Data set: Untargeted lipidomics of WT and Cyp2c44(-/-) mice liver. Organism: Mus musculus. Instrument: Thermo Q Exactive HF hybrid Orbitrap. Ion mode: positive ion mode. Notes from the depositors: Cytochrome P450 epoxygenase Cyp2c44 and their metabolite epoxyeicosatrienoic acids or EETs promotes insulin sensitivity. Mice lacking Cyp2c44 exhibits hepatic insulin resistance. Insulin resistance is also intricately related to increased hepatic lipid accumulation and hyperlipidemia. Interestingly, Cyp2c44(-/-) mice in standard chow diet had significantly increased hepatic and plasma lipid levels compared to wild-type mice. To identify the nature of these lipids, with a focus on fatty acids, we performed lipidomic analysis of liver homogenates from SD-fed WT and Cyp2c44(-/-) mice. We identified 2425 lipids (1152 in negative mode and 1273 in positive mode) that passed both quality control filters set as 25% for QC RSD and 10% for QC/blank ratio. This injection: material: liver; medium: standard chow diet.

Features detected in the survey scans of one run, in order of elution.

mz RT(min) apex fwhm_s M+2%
432.3318 6.50 1.6e6 3 -
706.4647 6.50 1.6e6 5 -
842.5574 6.50 1.5e6 4 -
570.4737 6.50 1.5e6 10 -
754.5039 6.50 1.4e6 3 -
519.4016 6.50 1.4e6 4 -
928.5551 6.50 1.4e6 6 -
455.2248 6.50 1.3e6 4 -
962.5604 6.50 1.3e6 13 -
720.4817 6.50 1.3e6 4 -
369.1520 6.50 1.3e6 4 -
428.3367 6.50 1.3e6 4 -
381.1885 6.50 1.3e6 4 -
692.4503 6.50 1.3e6 7 -
542.4776 6.50 1.2e6 35 -
598.5048 6.50 1.2e6 15 -
411.1990 6.50 1.2e6 4 -
540.4620 6.50 1.2e6 37 -
584.4888 6.50 1.2e6 16 -
714.4353 6.50 1.2e6 4 -
489.3913 6.50 1.2e6 4 -
413.1781 6.50 1.1e6 4 -
762.5289 6.50 1.1e6 4 -
718.4656 6.50 1.1e6 4 -
892.5898 6.50 1.0e6 9 -
533.4176 6.50 1.0e6 4 -
730.4665 6.50 9.7e5 7 -
441.3211 6.50 9.7e5 4 -
559.4337 6.50 9.6e5 3 -
486.4142 6.50 9.2e5 13 -
367.1728 6.50 9.2e5 4 -
439.2301 6.50 9.1e5 4 -
425.2144 6.50 9.0e5 4 -
415.1943 6.50 8.9e5 4 -
499.2500 6.50 8.8e5 4 -
628.5161 6.50 8.7e5 21 -
652.4192 6.51 7.9e6 4 -
786.5301 6.51 7.0e6 4 -
700.4559 6.51 6.3e6 4 -
648.4248 6.51 5.7e6 3 -
